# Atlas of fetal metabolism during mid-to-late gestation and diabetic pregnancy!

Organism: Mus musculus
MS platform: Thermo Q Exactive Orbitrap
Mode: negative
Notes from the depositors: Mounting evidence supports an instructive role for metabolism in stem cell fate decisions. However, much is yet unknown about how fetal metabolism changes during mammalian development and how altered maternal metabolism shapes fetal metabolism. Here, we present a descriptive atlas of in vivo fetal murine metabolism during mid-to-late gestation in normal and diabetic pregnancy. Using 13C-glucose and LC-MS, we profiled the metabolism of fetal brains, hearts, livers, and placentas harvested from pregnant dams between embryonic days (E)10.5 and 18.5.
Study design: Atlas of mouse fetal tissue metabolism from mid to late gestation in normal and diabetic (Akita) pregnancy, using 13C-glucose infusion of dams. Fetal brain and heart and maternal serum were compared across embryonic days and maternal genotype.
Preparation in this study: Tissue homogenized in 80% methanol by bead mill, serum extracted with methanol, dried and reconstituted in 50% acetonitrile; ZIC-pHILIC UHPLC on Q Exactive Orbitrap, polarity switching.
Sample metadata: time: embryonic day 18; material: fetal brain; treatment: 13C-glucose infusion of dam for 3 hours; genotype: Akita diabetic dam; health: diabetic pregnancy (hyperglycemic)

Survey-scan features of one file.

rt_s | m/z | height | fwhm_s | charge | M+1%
1147 | 182.9697 | 5.6e4 | 62 | - | -
1147 | 674.6365 | 5.5e4 | 52 | - | -
1147 | 72.9659 | 3.6e4 | 24 | - | -
1147 | 676.6347 | 3.4e4 | 52 | - | -
1147 | 638.6794 | 3.3e4 | 59 | - | -
1147 | 734.5738 | 2.5e4 | 52 | - | -
1147 | 698.6175 | 2.4e4 | 48 | - | -
1147 | 834.5291 | 2.3e4 | 48 | - | -
1147 | 818.5541 | 2.2e4 | 41 | - | -
1147 | 559.7070 | 2.0e4 | 48 | - | -
1147 | 617.6702 | 2.0e4 | 35 | - | -
1147 | 609.6836 | 2.0e4 | 52 | - | -
1147 | 697.6176 | 1.9e4 | 45 | - | -
1147 | 774.5922 | 1.8e4 | 24 | - | -
1150 | 680.6442 | 3.7e4 | 38 | - | -
1150 | 634.6184 | 3.6e4 | 55 | - | -
1150 | 758.6184 | 2.5e4 | 28 | - | -
1150 | 780.5989 | 2.1e4 | 59 | - | -
1150 | 796.5748 | 2.0e4 | 55 | - | -
1150 | 798.5725 | 1.7e4 | 38 | - | -
1150 | 714.5902 | 1.7e4 | 45 | - | -
1150 | 94.9685 | 1.6e4 | 62 | - | -
1150 | 639.6513 | 1.5e4 | 28 | - | -
1150 | 756.5551 | 1.2e4 | 31 | - | -
1154 | 509.7289 | 2.0e4 | 48 | - | -
1154 | 525.7019 | 1.8e4 | 42 | - | -
1154 | 669.6528 | 1.5e4 | 28 | - | -
1154 | 652.5902 | 1.4e4 | 31 | - | -
1157 | 619.6760 | 1.9e4 | 41 | - | -
1157 | 524.7029 | 1.7e4 | 21 | - | -
1157 | 528.7042 | 1.2e4 | 35 | - | -
1161 | 116.9432 | 1.0e5 | 11 | - | -
1161 | 894.4657 | 1.3e4 | 38 | - | -
1161 | 527.7064 | 1.1e4 | 31 | - | -
1164 | 178.9012 | 1.4e4 | 211 | - | -
1168 | 478.7221 | 1.3e4 | 31 | - | -
1171 | 116.9446 | 7.4e4 | 21 | - | -
1171 | 125.9578 | 1.5e4 | 45 | - | -
1171 | 176.9367 | 1.3e4 | 41 | - | -
1171 | 534.7065 | 1.2e4 | 28 | - | -
1171 | 306.0743 | 1.0e4 | 138 | - | -
1174 | 182.9540 | 5.3e4 | 103 | - | -
1174 | 403.9196 | 1.2e4 | 45 | - | -
1178 | 514.7062 | 1.5e4 | 31 | - | -
1178 | 518.7302 | 1.3e4 | 28 | - | -
1178 | 500.7680 | 1.1e4 | 24 | - | -
1178 | 508.7126 | 1.0e4 | 17 | - | -
1182 | 116.9727 | 4.2e4 | 24 | - | -
1182 | 340.8273 | 2.6e4 | 72 | - | -
1182 | 396.7930 | 2.2e4 | 45 | - | -
1182 | 182.9429 | 1.6e4 | 76 | - | -
1182 | 117.9528 | 1.4e4 | 34 | - | -
1182 | 269.0526 | 1.3e4 | 45 | - | -
1182 | 392.7715 | 1.3e4 | 34 | - | -
1182 | 91.0291 | 1.1e4 | 59 | - | -
1182 | 520.7268 | 1.0e4 | 34 | - | -
1185 | 161.9426 | 1.5e4 | 24 | - | -
1185 | 94.9687 | 1.3e4 | 142 | - | -
1185 | 496.7508 | 1.2e4 | 31 | - | -
1185 | 470.7580 | 1.2e4 | 24 | - | -
1188 | 294.8493 | 2.7e4 | 45 | - | -
1188 | 380.8196 | 2.4e4 | 34 | - | -
1188 | 336.8062 | 1.9e4 | 31 | - | -
1188 | 272.8357 | 1.8e4 | 45 | - | -
1188 | 370.8023 | 1.8e4 | 35 | - | -
1188 | 348.8365 | 1.3e4 | 21 | - | -
1188 | 354.8163 | 1.0e4 | 28 | - | -
1192 | 254.8608 | 4.8e4 | 41 | - | -
1192 | 360.8221 | 3.0e4 | 35 | - | -
1192 | 376.7965 | 2.5e4 | 38 | - | -
1192 | 365.9640 | 1.5e4 | 72 | - | -
1192 | 256.8939 | 1.4e4 | 34 | - | -
1192 | 280.8733 | 1.2e4 | 27 | - | -
1192 | 420.8117 | 1.0e4 | 27 | - | -
1195 | 298.8745 | 3.6e4 | 34 | - | -
1195 | 442.7650 | 2.1e4 | 28 | - | -
1195 | 266.8908 | 1.9e4 | 38 | - | -
1195 | 482.7584 | 1.3e4 | 24 | - | -
1195 | 466.7580 | 1.3e4 | 24 | - | -
1195 | 425.9014 | 9.6e3 | 21 | - | -
1199 | 304.8673 | 5.0e4 | 31 | - | -
1199 | 278.8755 | 5.0e4 | 28 | - | -
1199 | 382.8152 | 4.3e4 | 27 | - | -
1199 | 320.8315 | 2.3e4 | 28 | - | -
1199 | 343.9565 | 1.5e4 | 28 | - | -
1199 | 324.8536 | 1.4e4 | 24 | - | -
1199 | 364.8458 | 1.4e4 | 20 | - | -
1199 | 338.8424 | 1.2e4 | 21 | - | -
1199 | 426.8054 | 1.2e4 | 20 | - | -
1199 | 328.8469 | 1.0e4 | 24 | - | -
1202 | 326.8490 | 7.0e4 | 28 | - | -
1202 | 210.9241 | 5.2e4 | 38 | - | -
1202 | 216.9291 | 5.1e4 | 34 | - | -
1202 | 183.0283 | 2.6e4 | 28 | - | -
1202 | 366.8413 | 2.3e4 | 31 | - | -
1202 | 250.9169 | 2.3e4 | 52 | - | -
1202 | 448.7860 | 2.2e4 | 20 | - | -
1202 | 426.7922 | 1.8e4 | 28 | - | -
1202 | 240.9199 | 1.6e4 | 41 | - | -
1202 | 287.9905 | 1.6e4 | 38 | - | -
1202 | 256.8611 | 1.4e4 | 35 | - | -
1202 | 306.0008 | 1.2e4 | 52 | - | -
1202 | 103.9970 | 1.1e4 | 207 | - | -
1202 | 408.8044 | 1.1e4 | 17 | - | -
1202 | 458.7968 | 1.1e4 | 45 | - | -
1202 | 349.9904 | 1.1e4 | 34 | - | -
1202 | 352.8381 | 1.0e4 | 55 | - | -
1202 | 387.9461 | 1.0e4 | 24 | - | -
1206 | 270.8912 | 4.4e4 | 38 | - | -
1206 | 262.9014 | 4.2e4 | 38 | - | -
1206 | 222.9089 | 3.1e4 | 31 | - | -
1206 | 344.8480 | 2.9e4 | 38 | - | -
1206 | 282.9010 | 2.7e4 | 38 | - | -
1206 | 178.9320 | 1.4e4 | 31 | - | -
1206 | 332.8631 | 1.4e4 | 34 | - | -
1206 | 240.8879 | 1.3e4 | 38 | - | -
1206 | 304.8582 | 1.3e4 | 42 | - | -
1206 | 292.8729 | 1.3e4 | 41 | - | -
1206 | 310.8831 | 1.3e4 | 49 | - | -
1206 | 192.9138 | 1.3e4 | 48 | - | -
1206 | 409.9278 | 1.1e4 | 17 | - | -
1206 | 432.8121 | 1.1e4 | 31 | - | -
1206 | 322.8688 | 1.1e4 | 69 | - | -
1209 | 244.9039 | 1.0e5 | 48 | - | -
1209 | 238.8872 | 4.7e4 | 52 | - | -
1209 | 174.9161 | 1.9e4 | 52 | - | -
1209 | 105.9339 | 1.8e4 | 34 | - | -
1209 | 196.9301 | 1.6e4 | 42 | - | -
1209 | 330.8572 | 1.4e4 | 42 | - | -
1209 | 187.9323 | 1.0e4 | 24 | - | -
1209 | 166.0595 | 1.0e4 | 62 | - | -
1213 | 310.8753 | 4.2e4 | 63 | - | -
1213 | 327.9826 | 2.1e4 | 41 | - | -
1213 | 392.8313 | 1.8e4 | 35 | - | -
1213 | 410.8192 | 1.6e4 | 31 | - | -
1213 | 416.8377 | 9.5e3 | 80 | - | -
1216 | 288.8932 | 2.4e4 | 173 | - | -
1216 | 370.8497 | 1.9e4 | 66 | - | -
1216 | 316.8903 | 1.3e4 | 172 | - | -
1219 | 350.8675 | 1.7e4 | 52 | - | -
1219 | 393.9537 | 1.1e4 | 45 | - | -
1223 | 178.9735 | 2.8e4 | 159 | - | -
1227 | 328.8759 | 2.0e4 | 169 | - | -
1227 | 184.9295 | 1.4e4 | 38 | - | -
1227 | 166.0595 | 1.1e4 | 45 | - | -
1230 | 297.1508 | 9.7e3 | 149 | - | -
1233 | 140.9760 | 8.8e4 | 186 | - | -
1233 | 200.9553 | 6.9e4 | 156 | - | -
1233 | 182.9552 | 5.5e4 | 25 | - | -
1233 | 234.9429 | 3.6e4 | 159 | - | -
1237 | 120.9703 | 1.7e5 | 473 | - | -
1237 | 224.9136 | 1.7e4 | 149 | - | -
1251 | 266.9274 | 2.6e4 | 156 | - | -
1251 | 260.9219 | 9.9e3 | 149 | - | -
1254 | 158.9419 | 2.3e4 | 173 | - | -
1258 | 184.9505 | 1.8e4 | 94 | - | -
1258 | 192.9176 | 1.0e4 | 142 | - | -
1261 | 94.9813 | 1.3e4 | 98 | - | -
1265 | 166.0597 | 1.3e4 | 28 | - | -
1268 | 294.9094 | 3.8e4 | 166 | - | -
1268 | 296.8802 | 1.8e4 | 180 | - | -
1268 | 300.9145 | 1.4e4 | 159 | - | -
1272 | 234.9307 | 1.9e4 | 158 | - | -
1272 | 78.9572 | 1.9e4 | 234 | - | -
1272 | 194.9624 | 1.7e4 | 152 | - | -
1272 | 118.9496 | 1.6e4 | 169 | - | -
1275 | 183.0266 | 1.2e4 | 24 | - | -
1289 | 154.9701 | 3.8e4 | 152 | - | -
1289 | 376.8577 | 3.0e4 | 172 | - | -
1289 | 184.9338 | 1.6e4 | 66 | - | -
1289 | 166.0596 | 1.6e4 | 24 | - | -
1289 | 91.0287 | 1.1e4 | 83 | - | -
1292 | 254.9172 | 1.3e5 | 173 | - | -
1292 | 232.9476 | 1.9e4 | 149 | - | -
1292 | 288.0683 | 1.7e4 | 159 | - | -
1292 | 173.9680 | 1.1e4 | 152 | - | -
1292 | 208.9517 | 1.1e4 | 145 | - | -
1296 | 194.9503 | 1.2e5 | 159 | - | -
1296 | 141.9643 | 1.7e4 | 155 | - | -
1296 | 184.9516 | 1.7e4 | 121 | - | -
1296 | 276.9242 | 1.6e4 | 155 | - | -
1296 | 198.9475 | 1.5e4 | 163 | - | -
1296 | 115.0493 | 1.2e4 | 285 | - | -
1299 | 212.9483 | 2.5e4 | 149 | - | -
1299 | 254.9291 | 2.0e4 | 149 | - | -
1299 | 388.8506 | 1.2e4 | 166 | - | -
1299 | 290.9256 | 9.6e3 | 138 | - | -
1303 | 172.9683 | 2.2e5 | 176 | - | -
1303 | 168.9591 | 3.6e4 | 156 | - | -
1303 | 352.8914 | 1.4e4 | 152 | - | -
1303 | 96.9582 | 1.3e4 | 190 | - | -
1303 | 232.9351 | 1.2e4 | 166 | - | -
1303 | 136.9601 | 1.2e4 | 159 | - | -
1307 | 154.9577 | 5.6e4 | 183 | - | -
1307 | 251.9453 | 2.4e4 | 172 | - | -
1307 | 372.8737 | 1.6e4 | 159 | - | -
1307 | 75.9928 | 1.2e4 | 193 | - | -
1307 | 256.9140 | 1.1e4 | 155 | - | -
1307 | 129.0366 | 1.0e4 | 332 | - | -
1307 | 94.9819 | 9.9e3 | 72 | - | -
1310 | 134.9835 | 6.4e4 | 163 | - | -
1317 | 258.9460 | 1.5e4 | 156 | - | -
1317 | 166.0596 | 1.5e4 | 48 | - | -
1317 | 136.9475 | 1.4e4 | 152 | - | -
1320 | 138.9808 | 1.3e4 | 221 | - | -
1320 | 234.9552 | 9.9e3 | 142 | - | -
1324 | 160.9627 | 2.1e4 | 166 | - | -
1324 | 76.9895 | 1.4e4 | 180 | - | -
1327 | 176.9399 | 2.6e4 | 156 | - | -
1327 | 276.8994 | 1.9e4 | 162 | - | -
1327 | 255.9167 | 1.5e4 | 169 | - | -
1330 | 134.9590 | 4.4e4 | 176 | - | -
1330 | 243.9786 | 2.8e4 | 330 | - | -
1330 | 192.9738 | 2.2e4 | 152 | - | -
1330 | 294.9217 | 9.7e3 | 128 | - | -
1334 | 312.9078 | 1.9e4 | 138 | - | -
1334 | 292.9143 | 1.7e4 | 142 | - | -
1334 | 334.0405 | 9.4e3 | 138 | - | -
1337 | 250.9458 | 2.1e5 | 176 | - | -
1337 | 370.8902 | 1.1e4 | 152 | - | -
1341 | 82.0280 | 1.5e4 | 137 | - | -
1344 | 152.9815 | 3.3e4 | 156 | - | -
1344 | 252.9417 | 2.6e4 | 159 | - | -
1344 | 272.9145 | 1.5e4 | 107 | - | -
1344 | 300.9025 | 1.4e4 | 155 | - | -
1344 | 394.8563 | 1.1e4 | 155 | - | -
1344 | 354.0394 | 9.5e3 | 142 | - | -
1347 | 176.9339 | 5.0e4 | 162 | - | -
1347 | 132.9823 | 2.7e4 | 138 | - | -
1347 | 268.9183 | 1.1e4 | 142 | - | -
1347 | 152.9691 | 1.0e4 | 142 | - | -
1351 | 164.0446 | 1.2e4 | 97 | - | -
1351 | 328.8853 | 1.2e4 | 149 | - | -
1351 | 182.9422 | 1.2e4 | 75 | - | -
1354 | 74.9920 | 7.6e4 | 193 | - | -
1354 | 112.9340 | 1.1e4 | 173 | - | -
1354 | 174.9723 | 1.1e4 | 142 | - | -
1354 | 245.9756 | 1.1e4 | 200 | - | -
1354 | 248.9256 | 1.1e4 | 155 | - | -
1354 | 133.0163 | 1.0e4 | 156 | - | -
1354 | 125.0224 | 9.7e3 | 292 | - | -
1354 | 120.9945 | 9.7e3 | 169 | - | -
1354 | 304.9181 | 9.6e3 | 125 | - | -
1358 | 90.9695 | 2.0e5 | 193 | - | -
1358 | 156.9410 | 1.8e5 | 159 | - | -
1358 | 140.9635 | 1.5e5 | 155 | - | -
1358 | 180.9561 | 1.1e5 | 159 | 1 | 15
1358 | 114.9496 | 4.4e4 | 193 | - | -
1358 | 268.0693 | 3.8e4 | 155 | - | -
1358 | 148.9598 | 3.6e4 | 142 | - | -
1358 | 280.9036 | 2.8e4 | 141 | - | -
1358 | 158.9740 | 2.6e4 | 166 | - | -
1358 | 262.9054 | 2.5e4 | 138 | - | -
1358 | 172.9746 | 2.3e4 | 145 | - | -
1358 | 188.9525 | 2.2e4 | 142 | - | -
1358 | 142.9611 | 2.1e4 | 159 | - | -
1358 | 238.9467 | 2.0e4 | 138 | - | -
1358 | 110.0340 | 1.9e4 | 71 | - | -
1358 | 214.9317 | 1.9e4 | 142 | - | -
1358 | 140.0445 | 1.9e4 | 55 | - | -
1358 | 256.8888 | 1.7e4 | 110 | - | -
1358 | 183.0279 | 1.7e4 | 41 | - | -
1358 | 190.9169 | 1.4e4 | 145 | - | -
1358 | 189.9566 | 1.3e4 | 156 | - | -
1358 | 206.9354 | 1.2e4 | 155 | - | -
1358 | 124.0384 | 1.2e4 | 270 | - | -
1358 | 165.9413 | 1.1e4 | 156 | - | -
1361 | 122.9656 | 2.0e5 | 186 | - | -
1361 | 184.9656 | 1.2e5 | 207 | - | -
1361 | 106.0391 | 1.1e5 | 110 | - | -
1361 | 222.9131 | 1.0e5 | 155 | - | -
1361 | 109.0388 | 9.7e4 | 61 | - | -
1361 | 246.9280 | 7.2e4 | 159 | - | -
1361 | 83.0233 | 6.4e4 | 58 | - | -
1361 | 136.0496 | 5.3e4 | 96 | - | -
1361 | 125.0336 | 4.2e4 | 61 | - | -
1361 | 122.0340 | 3.8e4 | 58 | - | -
1361 | 148.0495 | 3.0e4 | 65 | - | -
1361 | 113.0337 | 2.8e4 | 120 | - | -
1361 | 107.0231 | 2.8e4 | 61 | - | -
1361 | 121.0387 | 2.6e4 | 296 | - | -
1361 | 134.0339 | 2.6e4 | 103 | - | -
1361 | 132.0547 | 2.6e4 | 106 | - | -
1361 | 127.0493 | 2.6e4 | 245 | - | -
1361 | 290.0149 | 2.2e4 | 145 | - | -
1361 | 312.8996 | 2.1e4 | 159 | - | -
1361 | 108.0183 | 2.1e4 | 65 | - | -
1361 | 97.0388 | 2.0e4 | 120 | - | -
1361 | 163.0604 | 1.9e4 | 145 | - | -
1361 | 99.0181 | 1.9e4 | 103 | - | -
1361 | 152.0444 | 1.9e4 | 93 | - | -
1361 | 305.9919 | 1.8e4 | 141 | - | -
1361 | 124.0496 | 1.7e4 | 89 | - | -
1361 | 95.0232 | 1.7e4 | 116 | - | -
1361 | 306.8950 | 1.7e4 | 152 | - | -
1361 | 175.0603 | 1.7e4 | 106 | - | -
1361 | 150.0651 | 1.6e4 | 96 | - | -
1361 | 92.0235 | 1.5e4 | 92 | - | -
1361 | 91.0285 | 1.5e4 | 75 | - | -
1361 | 138.0289 | 1.5e4 | 55 | - | -
1361 | 107.0343 | 1.5e4 | 78 | - | -
1361 | 330.0067 | 1.3e4 | 135 | - | -
1361 | 100.0021 | 1.3e4 | 207 | - | -
1361 | 284.0466 | 1.2e4 | 135 | - | -
1361 | 105.0439 | 1.2e4 | 103 | - | -
1361 | 138.0652 | 1.2e4 | 103 | - | -
1361 | 141.0285 | 1.2e4 | 90 | - | -
1361 | 240.0205 | 1.1e4 | 152 | - | -
1361 | 111.0545 | 1.1e4 | 135 | - | -
1361 | 189.0759 | 1.1e4 | 48 | - | -
1361 | 150.0288 | 1.1e4 | 48 | - | -
1361 | 162.0654 | 1.1e4 | 55 | - | -
1361 | 130.0396 | 1.0e4 | 117 | - | -
1361 | 139.0492 | 1.0e4 | 107 | - | -
1361 | 149.0448 | 1.0e4 | 103 | - | -
1361 | 121.0500 | 9.9e3 | 45 | - | -
1365 | 188.9373 | 1.4e5 | 176 | - | -
1365 | 228.9301 | 1.0e5 | 172 | - | -
1365 | 166.9553 | 6.0e4 | 186 | - | -
1365 | 206.9477 | 5.6e4 | 182 | - | -
1365 | 162.9583 | 4.2e4 | 165 | - | -
1365 | 294.9013 | 3.6e4 | 41 | - | -
1365 | 182.8961 | 2.6e4 | 27 | - | -
1365 | 334.8926 | 1.6e4 | 51 | - | -
1365 | 312.9120 | 1.1e4 | 23 | - | -
1365 | 355.9984 | 1.1e4 | 68 | - | -
1365 | 120.0547 | 1.1e4 | 85 | - | -
1365 | 116.9379 | 1.0e4 | 186 | - | -
1368 | 354.8760 | 4.9e4 | 172 | 1 | 21
1368 | 272.0168 | 3.6e4 | 54 | - | -
1368 | 134.9710 | 3.0e4 | 73 | - | -
1368 | 377.9801 | 2.6e4 | 33 | - | -
1368 | 171.9582 | 1.3e4 | 183 | - | -
1368 | 525.9692 | 1.2e4 | 141 | - | -
1368 | 114.9321 | 1.0e4 | 20 | - | -
1371 | 116.9265 | 2.2e5 | 27 | - | -
1371 | 194.9038 | 1.7e5 | 23 | - | -
1371 | 328.9226 | 1.7e5 | 179 | 1 | 13
1371 | 314.8837 | 8.2e4 | 175 | - | -
1371 | 339.1972 | 7.4e4 | 23 | 1 | 20
1371 | 312.0089 | 5.6e4 | 57 | - | -
1371 | 292.1898 | 3.9e4 | 20 | - | -
1371 | 332.8938 | 3.6e4 | 165 | - | -
1371 | 392.8606 | 3.4e4 | 34 | - | -
1371 | 414.8420 | 3.1e4 | 23 | - | -
1371 | 195.9038 | 2.9e4 | 23 | - | -
1371 | 221.1526 | 2.4e4 | 23 | - | -
1371 | 207.0100 | 2.4e4 | 20 | - | -
1371 | 336.8654 | 2.4e4 | 186 | - | -
1371 | 361.2573 | 2.4e4 | 20 | - | -
1371 | 264.1585 | 2.3e4 | 30 | - | -
1371 | 117.9267 | 2.3e4 | 23 | - | -
1371 | 276.1946 | 1.9e4 | 20 | - | -
1371 | 253.1427 | 1.5e4 | 17 | - | -
1371 | 156.9530 | 1.2e4 | 34 | - | -
1371 | 315.8830 | 1.2e4 | 175 | - | -
1371 | 447.9926 | 1.2e4 | 193 | - | -
1371 | 207.1370 | 1.1e4 | 17 | - | -
1371 | 155.9448 | 1.1e4 | 13 | - | -
1371 | 235.1318 | 1.1e4 | 13 | - | -
1371 | 234.1480 | 1.0e4 | 20 | - | -
1371 | 257.2375 | 1.0e4 | 17 | - | -
1375 | 490.8702 | 1.2e5 | 17 | - | -
1375 | 406.8992 | 1.1e5 | 34 | 1 | 20
1375 | 492.8675 | 9.3e4 | 17 | - | -
1375 | 297.1508 | 8.9e4 | 20 | 1 | 20
1375 | 488.8733 | 6.6e4 | 17 | - | -
1375 | 235.1194 | 6.5e4 | 23 | - | -
1375 | 265.1460 | 4.0e4 | 20 | - | -
1375 | 494.8641 | 3.4e4 | 20 | - | -
1375 | 318.9022 | 3.3e4 | 17 | - | -
1375 | 316.9049 | 2.6e4 | 17 | - | -
1375 | 272.8813 | 2.1e4 | 23 | - | -
1375 | 311.2933 | 2.0e4 | 27 | - | -
1375 | 430.8677 | 2.0e4 | 13 | - | -
1375 | 428.8703 | 1.9e4 | 13 | - | -
1375 | 299.2570 | 1.6e4 | 17 | - | -
1375 | 499.1453 | 1.4e4 | 27 | - | -
1375 | 94.9754 | 1.3e4 | 104 | - | -
1375 | 94.9816 | 1.2e4 | 20 | - | -
1375 | 547.9511 | 1.2e4 | 20 | - | -
1375 | 90.0079 | 1.2e4 | 13 | - | -
1378 | 154.9452 | 9.4e4 | 27 | - | -
1378 | 232.9226 | 8.0e4 | 30 | - | -
1378 | 173.9554 | 7.1e4 | 30 | - | -
1378 | 189.1295 | 7.0e4 | 20 | - | -
1378 | 182.9371 | 6.9e4 | 13 | - | -
1378 | 174.9526 | 4.7e4 | 27 | - | -
1378 | 226.1791 | 3.6e4 | 38 | - | -
1378 | 194.9380 | 2.1e4 | 48 | - | -
1378 | 248.1637 | 1.7e4 | 17 | - | -
1378 | 236.1638 | 1.5e4 | 17 | - | -
1378 | 195.1007 | 1.4e4 | 30 | - | -
1378 | 182.9818 | 1.4e4 | 44 | - | -
1378 | 485.1301 | 1.3e4 | 17 | - | -
1378 | 148.9504 | 1.3e4 | 27 | - | -
1378 | 310.9000 | 1.3e4 | 30 | - | -
1378 | 233.9222 | 1.2e4 | 34 | - | -
1378 | 388.8886 | 1.2e4 | 27 | - | -
1378 | 210.9296 | 1.1e4 | 38 | - | -
